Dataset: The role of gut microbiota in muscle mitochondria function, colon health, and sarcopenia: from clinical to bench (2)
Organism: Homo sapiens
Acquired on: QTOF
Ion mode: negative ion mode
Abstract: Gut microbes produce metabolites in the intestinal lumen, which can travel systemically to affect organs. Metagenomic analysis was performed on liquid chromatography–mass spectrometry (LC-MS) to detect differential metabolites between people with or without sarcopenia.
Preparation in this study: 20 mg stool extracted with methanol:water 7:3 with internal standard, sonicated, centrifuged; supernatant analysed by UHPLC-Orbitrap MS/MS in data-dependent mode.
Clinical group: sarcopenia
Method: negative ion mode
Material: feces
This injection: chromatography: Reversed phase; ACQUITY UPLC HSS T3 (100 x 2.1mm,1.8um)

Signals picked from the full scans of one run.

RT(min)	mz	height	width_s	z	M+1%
3.90	233.092	1.2e3	3	-	-
3.90	305.150	9.0e2	3	-	-
3.90	298.086	4.6e2	2	-	-
3.90	462.187	4.2e2	2	-	-
3.91	535.086	6.7e2	18	-	-
3.91	193.816	3.8e2	22	-	-
3.91	245.895	2.8e2	4	-	-
3.92	157.087	8.8e2	24	-	-
3.93	209.949	8.9e2	31	-	-
3.94	121.066	1.0e3	2	-	-
3.94	325.897	5.5e2	3	-	-
3.94	327.893	5.3e2	2	-	-
3.94	243.893	3.0e2	3	-	-
3.94	165.913	4.1e2	39	-	-
3.94	217.851	3.9e2	22	-	-
3.95	187.007	1.7e3	4	-	-
3.95	312.144	3.4e2	2	-	-
3.96	307.122	5.5e2	8	-	-
3.96	526.283	5.2e2	2	-	-
3.96	125.097	4.9e2	3	-	-
3.96	119.037	3.3e2	19	-	-
3.97	520.103	7.1e2	2	-	-
3.98	215.129	6.0e2	23	-	-
3.98	677.137	5.9e2	3	-	-
3.98	198.907	4.0e2	17	-	-
3.99	563.188	1.6e3	3	1	26
3.99	298.946	6.0e2	3	-	-
3.99	487.194	4.7e2	3	-	-
3.99	287.092	1.2e3	3	-	-
3.99	238.074	6.5e2	4	-	-
3.99	320.906	4.4e2	2	-	-
3.99	376.923	3.1e2	3	-	-
4.00	316.912	1.6e3	3	-	-
4.00	318.909	1.6e3	3	-	-
4.00	305.150	1.2e3	3	-	-
4.00	241.049	5.5e2	4	-	-
4.00	214.030	4.6e2	3	-	-
4.00	317.034	4.2e2	2	-	-
4.00	320.009	2.7e2	2	-	-
4.01	155.065	1.6e3	4	-	-
4.01	93.035	5.7e2	8	-	-
4.01	546.187	4.9e2	2	-	-
4.01	111.075	4.4e2	3	-	-
4.01	243.898	2.8e2	4	-	-
4.02	137.025	1.2e3	6	-	-
4.02	237.113	1.0e3	3	-	-
4.02	486.180	6.7e2	2	-	-
4.02	314.060	4.7e2	3	-	-
4.02	123.046	4.5e2	2	-	-
4.03	427.070	1.6e3	3	-	-
4.03	455.964	1.4e3	3	-	-
4.03	241.108	4.4e2	7	-	-
4.03	205.050	3.5e2	2	-	-
4.04	637.285	3.0e2	2	-	-
4.06	382.899	3.1e2	3	-	-
4.07	349.118	1.4e3	3	-	-
4.07	125.874	1.4e3	5	-	-
4.07	423.119	1.3e3	3	-	-
4.07	421.103	1.0e3	4	1	36
4.07	378.155	1.0e3	3	-	-
4.07	405.108	9.3e2	3	-	-
4.07	437.097	7.3e2	3	-	-
4.07	142.066	6.7e2	3	-	-
4.07	453.151	5.6e2	4	-	-
4.07	324.015	5.4e2	3	-	-
4.07	172.040	5.4e2	4	-	-
4.07	234.041	5.3e2	4	-	-
4.07	375.096	5.1e2	2	-	-
4.07	160.040	4.3e2	4	-	-
4.07	263.095	3.8e2	4	-	-
4.07	286.070	3.7e2	2	-	-
4.08	174.056	1.6e3	4	-	-
4.08	130.066	1.4e3	3	-	-
4.08	146.062	1.3e3	3	-	-
4.08	330.928	1.3e3	3	-	-
4.08	116.050	1.2e3	3	-	-
4.08	190.051	9.9e2	3	-	-
4.08	265.046	9.2e2	4	-	-
4.08	407.124	8.9e2	3	-	-
4.08	186.056	8.7e2	4	-	-
4.08	409.139	8.5e2	2	-	-
4.08	363.098	7.9e2	4	-	-
4.08	218.046	7.7e2	3	-	-
4.08	191.046	7.5e2	5	-	-
4.08	289.045	6.9e2	4	-	-
4.08	132.046	6.5e2	4	-	-
4.08	328.042	5.4e2	2	-	-
4.08	131.038	5.0e2	3	-	-
4.08	347.103	4.9e2	3	-	-
4.08	365.113	4.7e2	2	-	-
4.08	983.988	3.7e2	11	-	-
4.08	256.037	3.3e2	2	-	-
4.08	435.083	3.1e2	2	-	-
4.08	319.109	3.0e2	2	-	-
4.08	127.871	1.0e3	6	-	-
4.08	236.056	9.4e2	4	-	-
4.08	161.036	3.2e2	2	-	-
4.08	466.090	2.8e2	3	-	-
4.08	981.014	2.8e2	10	-	-
4.09	567.313	1.2e3	3	1	33
